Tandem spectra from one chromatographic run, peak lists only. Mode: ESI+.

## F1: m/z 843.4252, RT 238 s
211.1424: 7.3%; 217.1354: 5.9%; 227.1028: 10.0%; 229.1545: 23.2%; 245.1314: 14.7%
344.1825: 21.2%; 355.2019: 8.7%; 427.2638: 6.3%; 440.2544: 6.9%; 470.2196: 6.6%
479.2615: 8.9%; 502.2799: 7.0%; 527.2827: 9.2%; 530.2994: 28.7%; 531.3035: 6.2%
548.3116: 5.9%; 551.3042: 6.3%; 588.3031: 28.0%; 589.3124: 7.2%; 622.3305: 6.4%
659.3399: 8.9%; 843.4229: 100.0%

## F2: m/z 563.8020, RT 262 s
116.0715: 12.6%; 133.0648: 16.2%; 136.0752: 17.8%; 199.1418: 21.1%; 217.1337: 12.0%
227.1021: 20.6%; 229.1534: 22.3%; 230.1149: 100.0%; 231.1188: 15.4%; 245.1157: 27.9%
246.1206: 14.1%; 261.1617: 22.5%; 273.1238: 12.4%; 289.1520: 14.3%; 302.1544: 12.0%
303.0881: 12.9%; 345.1726: 12.6%; 365.2134: 19.9%; 375.1936: 14.0%; 399.1913: 12.2%
476.4131: 12.2%; 512.2928: 19.4%

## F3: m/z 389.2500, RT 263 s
83.9868: 15.7%; 112.0863: 14.8%; 119.0892: 16.4%; 131.0032: 17.1%; 134.0699: 14.4%
135.0776: 15.3%; 158.0831: 14.2%; 163.0656: 14.4%; 188.0814: 14.6%; 189.1051: 16.6%
202.1039: 15.3%; 236.9988: 13.7%; 240.1707: 14.2%; 276.1227: 15.1%; 295.1394: 16.9%
303.0916: 15.5%; 309.1329: 16.6%; 317.1639: 18.0%; 330.6586: 13.5%; 336.1905: 14.4%
352.1472: 13.7%; 389.2511: 100.0%

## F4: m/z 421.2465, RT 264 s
95.0620: 12.4%; 110.0958: 14.8%; 115.0948: 11.5%; 120.0820: 20.7%; 158.1031: 10.8%
179.1138: 33.1%; 197.1327: 13.4%; 207.1132: 100.0%; 208.1246: 30.8%; 215.1384: 34.8%
216.1393: 11.2%; 231.1214: 15.0%; 244.1179: 10.8%; 257.1269: 20.7%; 257.1811: 11.2%
271.1736: 13.1%; 292.6822: 11.0%; 340.2340: 11.2%; 341.1256: 13.2%; 366.6902: 14.6%
399.7133: 12.5%; 419.1972: 13.1%

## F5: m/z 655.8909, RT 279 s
157.0450: 8.9%; 197.1271: 12.1%; 233.1736: 8.8%; 253.1861: 8.4%; 279.1734: 19.6%
298.1709: 8.8%; 310.2173: 8.4%; 315.1910: 9.5%; 360.1934: 11.6%; 399.2205: 9.9%
415.1935: 8.5%; 419.7530: 14.5%; 440.2493: 7.9%; 444.2359: 8.3%; 473.2735: 100.0%
473.3403: 8.8%; 474.2814: 31.6%; 501.8982: 8.1%; 511.3257: 8.0%; 558.6696: 7.9%
608.3496: 10.4%; 610.3272: 8.0%

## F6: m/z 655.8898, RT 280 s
187.1473: 16.7%; 212.1480: 14.5%; 217.1386: 21.1%; 229.1602: 27.3%; 245.1126: 15.1%
314.1888: 20.9%; 329.7192: 15.1%; 331.1357: 24.1%; 360.1867: 23.6%; 368.2181: 20.4%
395.2533: 22.9%; 468.2775: 16.1%; 468.7879: 17.4%; 473.2733: 100.0%; 474.2812: 43.1%
475.2853: 18.1%; 479.3418: 14.7%; 525.2919: 18.3%; 567.2117: 16.7%; 602.3238: 15.1%
618.2991: 15.4%; 651.8105: 14.7%

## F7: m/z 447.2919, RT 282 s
116.0455: 11.3%; 132.0516: 12.4%; 159.0640: 14.2%; 169.1034: 13.5%; 173.0896: 16.2%
188.0673: 11.3%; 198.0348: 11.7%; 201.1306: 16.9%; 205.0191: 14.4%; 210.0507: 13.1%
210.9968: 14.0%; 227.1235: 11.9%; 231.1255: 11.7%; 239.1792: 12.4%; 255.1156: 11.3%
279.1661: 13.1%; 296.0615: 16.2%; 320.0871: 13.7%; 333.0805: 12.2%; 343.6592: 14.4%
411.1680: 12.2%; 447.2910: 100.0%

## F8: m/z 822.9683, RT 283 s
144.8739: 11.5%; 201.1550: 9.0%; 229.1532: 8.7%; 244.1249: 10.2%; 263.1368: 8.6%
273.0749: 8.6%; 360.1897: 100.0%; 360.2307: 9.0%; 361.1966: 25.8%; 385.1812: 9.3%
391.1962: 9.2%; 459.2620: 10.5%; 522.2607: 8.6%; 617.9222: 9.0%; 643.9159: 9.8%
652.2966: 8.9%; 655.6925: 9.5%; 658.6483: 10.9%; 707.3844: 8.6%; 707.9438: 8.9%
717.6616: 9.0%; 725.4311: 10.1%

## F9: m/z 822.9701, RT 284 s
105.8633: 7.9%; 135.0104: 9.8%; 169.1501: 6.9%; 175.0463: 7.1%; 195.1113: 8.1%
226.1541: 7.7%; 244.1255: 7.5%; 254.1433: 6.5%; 301.1837: 7.5%; 360.1915: 100.0%
361.1890: 22.6%; 462.2568: 6.6%; 516.8376: 7.6%; 577.9182: 6.6%; 578.3053: 6.6%
617.9971: 6.6%; 631.0876: 6.6%; 664.3806: 7.2%; 685.0086: 6.6%; 696.6393: 8.3%
759.5886: 9.0%; 821.4326: 11.7%

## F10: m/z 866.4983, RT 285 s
175.0305: 11.9%; 213.1218: 15.0%; 321.2301: 13.4%; 326.3956: 12.4%; 344.1740: 25.8%
357.1220: 12.4%; 360.1953: 100.0%; 361.2040: 24.6%; 362.1983: 17.6%; 394.9932: 16.4%
395.2738: 14.8%; 459.2586: 28.3%; 460.3142: 15.7%; 474.2887: 12.2%; 483.1529: 13.1%
496.3108: 15.2%; 519.3019: 12.6%; 558.3308: 13.4%; 653.3524: 16.2%; 742.7263: 15.9%
747.4200: 13.1%; 863.2300: 16.9%

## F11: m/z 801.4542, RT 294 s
148.0379: 12.4%; 198.1305: 11.3%; 237.1795: 13.5%; 282.1275: 13.9%; 324.0874: 13.7%
360.1936: 100.0%; 361.1999: 39.3%; 463.9432: 13.2%; 489.5853: 11.5%; 496.3225: 17.1%
502.9190: 11.3%; 518.2993: 11.3%; 571.8468: 12.4%; 572.3176: 13.7%; 590.2664: 14.1%
607.7961: 13.2%; 608.7081: 11.7%; 619.3715: 16.7%; 620.7936: 14.7%; 649.0228: 11.7%
731.4102: 13.9%; 756.2844: 16.3%

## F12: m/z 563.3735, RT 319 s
119.0868: 8.3%; 123.0787: 9.9%; 130.9574: 10.2%; 131.0071: 10.0%; 161.0079: 10.6%
212.0810: 7.7%; 237.1176: 9.3%; 249.2125: 7.8%; 258.2846: 9.2%; 261.1454: 8.0%
262.9507: 8.1%; 282.0732: 8.0%; 349.1125: 8.4%; 362.9833: 8.3%; 366.0081: 8.7%
376.9698: 11.2%; 418.1954: 9.9%; 508.7431: 10.3%; 509.2229: 8.6%; 527.2654: 10.0%
559.3499: 9.4%; 563.3762: 100.0%

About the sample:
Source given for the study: Homo sapiens
Acquired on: maXis
Preparation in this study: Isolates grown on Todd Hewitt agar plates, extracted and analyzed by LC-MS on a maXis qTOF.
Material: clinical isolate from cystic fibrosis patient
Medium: Todd Hewitt agar
Study: CF Strains Todd Hewitt Agar
Keywords: Cystic fibrosis, bacterial isolates
